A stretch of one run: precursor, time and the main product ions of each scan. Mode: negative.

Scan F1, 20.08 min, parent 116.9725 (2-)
59.0133=999; 71.0498=40; 73.0292=343; 99.9258=53; 116.9726=105

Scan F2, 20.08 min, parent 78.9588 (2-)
78.9588=999

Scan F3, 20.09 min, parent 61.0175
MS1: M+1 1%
61.0176=999

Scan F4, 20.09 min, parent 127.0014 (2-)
59.0133=999; 83.0500=68

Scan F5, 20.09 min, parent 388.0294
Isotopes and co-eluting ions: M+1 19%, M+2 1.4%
59.0133=818; 60.0166=162; 141.0171=999; 142.0204=643

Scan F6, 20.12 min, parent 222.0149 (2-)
78.9588=999; 140.0119=778

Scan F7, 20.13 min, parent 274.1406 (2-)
102.0560=91; 128.0354=337; 144.1143=137; 145.0984=999; 146.1017=236; 159.1333=103; 186.1614=189; 212.1406=169; 230.1510=254; 274.1410=113

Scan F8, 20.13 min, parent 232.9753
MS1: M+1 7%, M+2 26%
59.0133=999; 188.9857=64

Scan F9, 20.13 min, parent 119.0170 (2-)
59.0133=45; 60.9745=26; 76.9697=371; 94.9806=119; 101.0064=39; 117.0014=33; 119.0171=999; 137.0276=15

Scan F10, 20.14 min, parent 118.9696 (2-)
59.0133=84; 60.9746=72; 76.9697=999; 94.9806=312; 101.0064=121; 117.0014=62; 137.0277=47

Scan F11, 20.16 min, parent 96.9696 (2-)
78.9588=999; 96.9696=221

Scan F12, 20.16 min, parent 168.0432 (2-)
78.9588=999; 168.0433=51

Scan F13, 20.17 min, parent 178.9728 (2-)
78.9588=224; 96.9696=999

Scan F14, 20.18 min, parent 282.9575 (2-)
59.0133=421; 78.9588=999; 118.9696=57; 200.9548=727

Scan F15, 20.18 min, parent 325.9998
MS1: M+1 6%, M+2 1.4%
59.0133=265; 78.9588=999; 160.9621=74; 161.9937=88; 184.9598=680; 243.9968=342

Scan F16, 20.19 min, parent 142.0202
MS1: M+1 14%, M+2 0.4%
59.0133=999; 60.0167=952

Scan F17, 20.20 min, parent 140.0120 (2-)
59.0133=94; 78.9588=999; 140.0119=82

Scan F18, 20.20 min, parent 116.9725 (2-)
59.0133=999; 71.0498=47; 73.0291=429; 99.9257=67; 116.9725=120

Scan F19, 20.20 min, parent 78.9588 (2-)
78.9588=999

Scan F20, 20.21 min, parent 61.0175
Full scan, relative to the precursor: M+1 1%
61.0176=999

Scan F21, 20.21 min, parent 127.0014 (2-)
59.0133=999; 83.0501=127

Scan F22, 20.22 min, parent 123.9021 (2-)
123.9021=999; 124.0073=26; 124.0404=5; 124.0631=5

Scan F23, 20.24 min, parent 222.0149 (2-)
78.9588=999; 140.0119=762

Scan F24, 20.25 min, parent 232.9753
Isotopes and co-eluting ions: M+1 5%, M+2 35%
59.0133=999; 188.9858=68

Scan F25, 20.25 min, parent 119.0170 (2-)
59.0132=22; 60.9745=24; 76.9697=348; 94.9806=125; 101.0064=39; 117.0015=22; 119.0170=999; 137.0275=22

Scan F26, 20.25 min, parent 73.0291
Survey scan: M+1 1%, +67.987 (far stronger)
67.8989=8; 73.0291=999

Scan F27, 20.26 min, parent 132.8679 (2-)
71.0135=40; 72.9926=6; 115.0037=77; 132.8679=999

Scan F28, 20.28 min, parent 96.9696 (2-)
78.9587=999; 96.9696=225

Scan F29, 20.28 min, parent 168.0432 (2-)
78.9587=999; 168.0432=49

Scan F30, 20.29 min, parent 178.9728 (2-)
78.9588=213; 96.9696=999

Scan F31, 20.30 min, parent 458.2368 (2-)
74.0244=336; 113.0357=170; 131.0463=147; 172.1207=155; 184.1092=437; 210.1249=187; 309.1681=272; 342.1785=177; 367.1738=416; 384.2004=999

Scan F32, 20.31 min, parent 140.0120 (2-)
59.0133=47; 78.9587=999; 140.0119=88

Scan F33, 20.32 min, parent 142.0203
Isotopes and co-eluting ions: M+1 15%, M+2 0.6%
59.0133=999; 60.0166=987; 80.9630=40

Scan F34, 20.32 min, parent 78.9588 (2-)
78.9588=999

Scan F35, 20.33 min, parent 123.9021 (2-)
79.9571=16; 123.9021=999

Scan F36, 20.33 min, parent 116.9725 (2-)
59.0133=630; 71.0497=51; 73.0291=999; 99.0088=117; 99.9258=222; 116.9726=44

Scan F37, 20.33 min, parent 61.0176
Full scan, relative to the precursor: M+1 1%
61.0176=999

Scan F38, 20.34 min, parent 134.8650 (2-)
61.6600=8; 75.0085=21; 134.8654=999

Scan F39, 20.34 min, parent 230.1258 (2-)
58.0405=132; 74.0244=899; 78.9588=237; 144.1144=999; 169.1100=71; 188.1042=345; 213.0995=524; 230.1259=459

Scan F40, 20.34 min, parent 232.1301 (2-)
59.0133=850; 73.0404=58; 145.0984=780; 158.1300=411; 187.9891=61; 202.1199=999; 232.1304=215

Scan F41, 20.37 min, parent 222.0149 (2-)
78.9588=999; 140.0120=804

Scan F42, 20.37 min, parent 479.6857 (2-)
71.0134=290; 73.0291=280; 96.0090=356; 101.0244=677; 115.0876=301; 119.0350=352; 179.0464=999; 221.0667=400; 295.1413=911; 313.1518=440

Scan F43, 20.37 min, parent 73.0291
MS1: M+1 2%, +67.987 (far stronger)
52.0341=9; 62.9888=9; 73.0291=999

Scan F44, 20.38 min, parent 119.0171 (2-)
59.0132=31; 60.9745=31; 76.9697=365; 94.9805=101; 101.0065=46; 117.0015=27; 119.0170=999; 137.0275=22

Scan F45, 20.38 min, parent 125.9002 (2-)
125.8998=999

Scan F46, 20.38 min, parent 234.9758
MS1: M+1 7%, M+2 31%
59.0133=999; 131.9729=79; 175.9625=73

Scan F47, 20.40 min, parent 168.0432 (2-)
78.9588=999; 168.0433=51

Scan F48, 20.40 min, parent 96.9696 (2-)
78.9588=999; 96.9696=230

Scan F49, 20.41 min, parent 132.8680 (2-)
71.0135=47; 72.9928=12; 89.0243=9; 115.0037=143; 132.8680=999

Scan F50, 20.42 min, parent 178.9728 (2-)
78.9588=214; 96.9696=999

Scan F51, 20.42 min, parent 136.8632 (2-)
59.0133=32; 78.9588=40; 92.9771=32; 93.0345=13; 93.0456=6; 94.9805=19; 136.8629=999

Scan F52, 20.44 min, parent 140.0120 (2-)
78.9588=999; 140.0119=82

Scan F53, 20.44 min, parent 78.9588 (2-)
78.9587=999

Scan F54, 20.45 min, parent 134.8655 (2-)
75.0084=12; 134.8654=999

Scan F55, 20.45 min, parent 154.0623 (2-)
72.0087=47; 78.9588=127; 81.0456=43; 93.0457=264; 96.9695=26; 108.0567=48; 110.0724=102; 136.0517=91; 137.0357=263; 154.0623=999

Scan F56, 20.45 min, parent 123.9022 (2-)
74.1073=7; 123.9021=999

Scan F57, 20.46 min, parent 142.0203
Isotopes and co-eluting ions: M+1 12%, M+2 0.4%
59.0133=999; 60.0167=974; 80.9630=96

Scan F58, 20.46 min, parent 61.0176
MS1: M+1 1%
61.0176=999

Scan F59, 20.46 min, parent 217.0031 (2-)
59.0133=999; 88.0402=81; 96.9696=68; 174.9926=451; 217.0032=91

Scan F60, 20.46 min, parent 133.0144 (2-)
71.0135=393; 72.9928=110; 89.0243=87; 115.0037=999; 133.0143=449

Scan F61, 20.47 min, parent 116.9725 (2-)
59.0133=251; 73.0291=999; 99.0088=99; 99.9258=163

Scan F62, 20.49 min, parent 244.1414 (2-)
87.0562=113; 131.0827=76; 158.1300=516; 173.1045=77; 183.1252=41; 202.1199=999; 227.1152=75; 244.1415=299

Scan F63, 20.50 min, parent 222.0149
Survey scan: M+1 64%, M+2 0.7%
78.9588=999; 123.9023=53; 140.0119=736

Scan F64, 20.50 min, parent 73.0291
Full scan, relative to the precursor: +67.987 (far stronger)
55.0406=9; 73.0291=999

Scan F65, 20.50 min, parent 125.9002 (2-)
125.8999=999

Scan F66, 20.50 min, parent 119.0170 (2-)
59.0133=35; 60.9746=34; 76.9697=322; 94.9806=116; 101.0064=41; 117.0015=31; 119.0170=999

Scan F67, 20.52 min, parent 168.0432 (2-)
78.9587=999; 168.0432=50

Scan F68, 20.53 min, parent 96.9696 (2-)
78.9588=999; 96.9696=217

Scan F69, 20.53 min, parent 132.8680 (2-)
71.0135=79; 72.9928=18; 89.0244=15; 115.0037=194; 132.8680=999

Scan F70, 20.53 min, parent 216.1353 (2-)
59.0133=211; 72.0450=39; 88.0403=943; 97.0771=69; 172.1457=411; 174.9923=94; 216.1354=999

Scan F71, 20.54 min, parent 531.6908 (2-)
74.0244=999; 89.0243=204; 101.0244=228; 119.0350=221; 127.0514=227; 154.0147=200; 171.0413=493; 179.0563=330; 196.0729=174; 221.0669=599

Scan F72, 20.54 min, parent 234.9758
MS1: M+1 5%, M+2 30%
59.0133=999; 131.9727=92; 175.9627=65

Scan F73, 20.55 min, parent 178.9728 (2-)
78.9588=220; 96.9696=999

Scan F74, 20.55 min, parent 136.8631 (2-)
59.0133=29; 78.9588=24; 92.9770=31; 93.0345=21; 93.0457=5; 94.9806=18; 136.8629=999

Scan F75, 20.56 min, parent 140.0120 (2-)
78.9588=999; 140.0119=86

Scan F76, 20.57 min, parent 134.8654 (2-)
61.6601=7; 75.0084=17; 134.8654=999

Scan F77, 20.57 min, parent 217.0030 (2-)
59.0133=999; 174.9926=413; 217.0032=89

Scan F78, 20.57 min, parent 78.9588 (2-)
78.9588=999

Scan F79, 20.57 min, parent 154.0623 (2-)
72.0087=50; 78.9588=148; 81.0456=47; 93.0457=290; 108.0568=57; 109.0407=30; 110.0724=107; 136.0517=74; 137.0358=282; 154.0623=999

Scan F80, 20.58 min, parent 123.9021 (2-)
74.1091=7; 79.9570=7; 123.9021=999

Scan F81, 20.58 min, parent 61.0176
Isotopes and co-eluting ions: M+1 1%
61.0176=999

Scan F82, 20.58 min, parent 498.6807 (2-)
89.0243=136; 96.0091=90; 101.0244=171; 119.0350=157; 154.0624=999; 179.0563=141; 190.0624=230; 221.0668=379; 251.0787=196; 351.1428=132

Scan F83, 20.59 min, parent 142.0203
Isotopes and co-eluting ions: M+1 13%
59.0133=999; 60.0166=918; 80.9631=81

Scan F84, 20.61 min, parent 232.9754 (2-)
59.0133=999; 188.9857=60

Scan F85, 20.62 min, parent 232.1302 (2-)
59.0133=515; 74.0244=108; 145.0984=210; 158.1300=404; 170.1300=250; 184.1093=98; 202.1199=999; 232.1303=141

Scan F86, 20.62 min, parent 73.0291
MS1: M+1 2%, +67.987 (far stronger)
52.9481=8; 63.8969=9; 69.0866=8; 73.0291=999

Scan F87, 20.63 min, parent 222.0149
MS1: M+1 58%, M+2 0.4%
78.9588=999; 123.9022=69; 140.0119=900

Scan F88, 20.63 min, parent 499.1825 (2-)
89.0242=137; 96.0091=110; 101.0245=242; 119.0349=137; 154.0623=999; 155.0658=97; 179.0564=140; 190.0624=260; 221.0667=418; 251.0790=201

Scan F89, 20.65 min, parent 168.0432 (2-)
78.9588=999; 168.0433=50

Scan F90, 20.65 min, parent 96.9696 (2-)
78.9588=999; 96.9696=231

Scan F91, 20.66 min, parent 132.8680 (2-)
71.0135=77; 72.9928=19; 89.0243=13; 115.0037=181; 132.8680=999

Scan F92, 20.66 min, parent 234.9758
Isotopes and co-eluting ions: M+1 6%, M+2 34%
59.0133=999; 131.9728=91; 175.9625=81

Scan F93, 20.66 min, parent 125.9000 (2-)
125.8999=999

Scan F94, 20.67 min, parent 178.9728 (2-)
78.9588=217; 96.9696=999

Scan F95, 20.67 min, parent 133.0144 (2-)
71.0134=457; 72.9927=107; 89.0242=67; 115.0037=999; 133.0143=506

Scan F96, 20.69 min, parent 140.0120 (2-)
78.9588=999; 140.0119=81

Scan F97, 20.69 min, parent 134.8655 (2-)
75.0084=15; 134.8655=999

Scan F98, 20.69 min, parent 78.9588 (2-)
78.9588=999

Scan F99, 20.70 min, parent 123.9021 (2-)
74.1089=7; 123.9021=999

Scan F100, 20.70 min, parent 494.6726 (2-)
71.0135=81; 89.0243=129; 101.0244=180; 119.0350=145; 127.0514=129; 145.0620=999; 161.0457=84; 179.0563=121; 221.0668=259; 325.1155=113

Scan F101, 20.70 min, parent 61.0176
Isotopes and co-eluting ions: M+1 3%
60.9926=6; 61.0176=999

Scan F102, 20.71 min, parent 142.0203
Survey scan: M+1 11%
59.0133=992; 60.0166=999; 80.9630=130

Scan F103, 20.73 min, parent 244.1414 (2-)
87.0563=104; 131.0828=69; 158.1300=484; 173.1046=80; 183.1253=43; 202.1199=999; 227.1149=66; 244.1415=321

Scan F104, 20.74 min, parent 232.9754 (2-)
59.0133=999; 159.1332=64; 171.1334=56; 188.9858=63; 203.1237=164

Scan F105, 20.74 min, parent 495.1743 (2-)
71.0135=82; 89.0243=144; 101.0244=209; 119.0350=135; 127.0514=160; 145.0620=999; 161.0457=86; 179.0563=132; 221.0668=266; 325.1158=120

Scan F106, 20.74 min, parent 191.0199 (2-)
57.0340=54; 85.0293=327; 87.0086=483; 111.0088=999; 129.0195=83; 131.0464=72; 191.0199=86

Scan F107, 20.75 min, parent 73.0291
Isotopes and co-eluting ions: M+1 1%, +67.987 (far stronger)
64.0875=9; 73.0291=999

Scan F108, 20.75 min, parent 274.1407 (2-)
127.0514=347; 128.0354=656; 145.0983=999; 212.1408=263; 212.1602=355; 213.1247=182; 216.1354=248; 230.1515=107; 256.1303=609; 274.1411=572

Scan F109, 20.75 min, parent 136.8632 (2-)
59.0133=32; 78.9587=31; 92.9770=33; 93.0345=24; 93.0456=7; 94.9806=13; 136.8629=999

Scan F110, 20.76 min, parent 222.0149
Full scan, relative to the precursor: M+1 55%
78.9588=999; 123.9023=91; 140.0119=842

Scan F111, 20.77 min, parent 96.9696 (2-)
78.9588=999; 96.9696=224

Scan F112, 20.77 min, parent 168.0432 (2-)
78.9588=999; 168.0432=47

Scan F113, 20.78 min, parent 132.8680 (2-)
71.0135=108; 72.9928=24; 89.0243=19; 115.0037=244; 132.8680=999

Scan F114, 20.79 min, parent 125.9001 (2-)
91.6329=10; 125.8999=999

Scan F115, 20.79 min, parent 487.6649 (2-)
89.0243=272; 101.0244=413; 113.0357=999; 119.0351=307; 131.0463=459; 153.0671=579; 179.0563=279; 197.0570=243; 221.0668=582; 311.0996=233

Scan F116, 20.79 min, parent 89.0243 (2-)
56.6094=22; 57.5785=22; 59.0133=38; 69.6777=20; 77.0470=21; 78.8228=20; 89.0243=999; 93.6973=21; 103.8415=20; 104.4572=22

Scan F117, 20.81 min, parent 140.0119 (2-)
78.9588=999; 140.0119=86

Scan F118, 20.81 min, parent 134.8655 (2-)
75.0085=11; 134.8655=999

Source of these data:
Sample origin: Mus musculus
Mass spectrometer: Thermo Exactive Plus Orbitrap
Preparation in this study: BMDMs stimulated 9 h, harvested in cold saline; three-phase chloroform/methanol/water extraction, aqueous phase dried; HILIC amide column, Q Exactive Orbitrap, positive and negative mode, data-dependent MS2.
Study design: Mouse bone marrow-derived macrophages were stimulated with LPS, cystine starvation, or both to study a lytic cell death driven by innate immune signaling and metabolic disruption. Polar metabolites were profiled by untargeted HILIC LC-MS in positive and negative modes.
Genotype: wild type
Treatment: cystine starvation
Material: bone marrow-derived macrophages
Method: HILIC, negative mode
Time: 9 h
Title: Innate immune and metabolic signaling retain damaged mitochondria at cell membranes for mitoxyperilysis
